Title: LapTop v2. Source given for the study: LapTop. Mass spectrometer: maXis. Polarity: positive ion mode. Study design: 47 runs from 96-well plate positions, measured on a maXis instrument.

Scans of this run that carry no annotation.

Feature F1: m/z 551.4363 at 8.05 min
153.083 (54), 237.128 (61), 239.125 (82), 240.114 (54), 295.154 (100), 313.181 (53), 313.273 (71), 314.277 (62), 319.214 (55), 326.265 (52), 410.285 (56), 532.028 (76), 547.760 (67), 549.401 (96)

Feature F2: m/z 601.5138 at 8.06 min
118.974 (28), 167.117 (30), 183.067 (31), 208.146 (29), 226.945 (34), 290.756 (31), 303.160 (31), 345.201 (100), 346.205 (31), 347.219 (31), 379.276 (38), 504.516 (29), 533.378 (98), 599.447 (97)

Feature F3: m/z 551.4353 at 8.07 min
95.092 (39), 121.102 (27), 200.154 (30), 205.087 (30), 239.126 (100), 257.262 (32), 282.280 (28), 295.138 (51), 296.167 (48), 313.309 (27), 316.863 (29), 486.027 (27), 548.404 (35), 549.406 (39)

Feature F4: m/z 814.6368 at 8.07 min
99.044 (39), 183.102 (33), 327.147 (32), 383.221 (33), 477.376 (32), 487.301 (38), 543.367 (41), 647.790 (33), 751.478 (32), 781.424 (42), 811.549 (100), 811.605 (41), 812.525 (55), 812.924 (64)

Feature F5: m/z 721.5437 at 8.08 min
211.093 (16), 261.148 (17), 385.326 (15), 417.223 (17), 435.229 (16), 533.381 (15), 534.396 (21), 562.423 (16), 717.496 (27), 717.522 (18), 718.497 (19), 719.005 (15), 719.391 (39), 719.507 (100)

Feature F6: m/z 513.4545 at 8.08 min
109.062 (60), 164.019 (58), 177.119 (53), 209.119 (100), 235.137 (77), 261.147 (62), 278.926 (59), 368.101 (65), 398.216 (57), 443.307 (67), 457.348 (53), 459.682 (58), 502.534 (57), 511.403 (58)

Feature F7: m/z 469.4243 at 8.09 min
107.075 (81), 125.060 (100), 125.127 (70), 129.987 (70), 147.115 (83), 227.203 (86), 229.197 (70), 252.313 (80), 256.217 (86), 269.763 (69), 273.881 (84), 334.412 (92), 359.333 (66), 412.751 (86)

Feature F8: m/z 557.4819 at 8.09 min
101.071 (31), 119.086 (30), 131.091 (32), 137.021 (29), 145.098 (32), 185.136 (32), 277.145 (29), 301.139 (64), 303.158 (45), 379.334 (29), 395.371 (29), 397.387 (30), 541.413 (30), 555.417 (100)

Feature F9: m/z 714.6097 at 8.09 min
250.252 (16), 262.252 (100), 263.255 (30), 264.264 (11), 272.255 (9), 280.260 (20), 281.269 (8), 283.109 (9), 433.233 (9), 516.474 (11), 518.491 (11), 534.482 (11), 535.491 (9), 623.457 (9)

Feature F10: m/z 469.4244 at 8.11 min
129.987 (77), 161.100 (63), 199.019 (74), 229.116 (78), 244.957 (68), 249.161 (60), 270.240 (78), 274.345 (72), 352.965 (66), 362.052 (66), 421.380 (63), 429.299 (71), 452.006 (65), 467.360 (100)

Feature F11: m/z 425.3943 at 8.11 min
117.068 (76), 135.117 (86), 147.081 (92), 159.113 (73), 166.044 (92), 171.119 (78), 173.101 (100), 191.037 (97), 220.910 (73), 239.184 (88), 249.950 (75), 263.270 (68), 299.273 (70), 407.001 (95)

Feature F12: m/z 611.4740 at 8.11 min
200.952 (18), 217.083 (16), 301.214 (14), 356.234 (13), 359.185 (18), 412.270 (16), 477.376 (13), 543.413 (13), 608.454 (33), 608.746 (45), 609.087 (100), 609.135 (21), 609.421 (75), 609.756 (34)
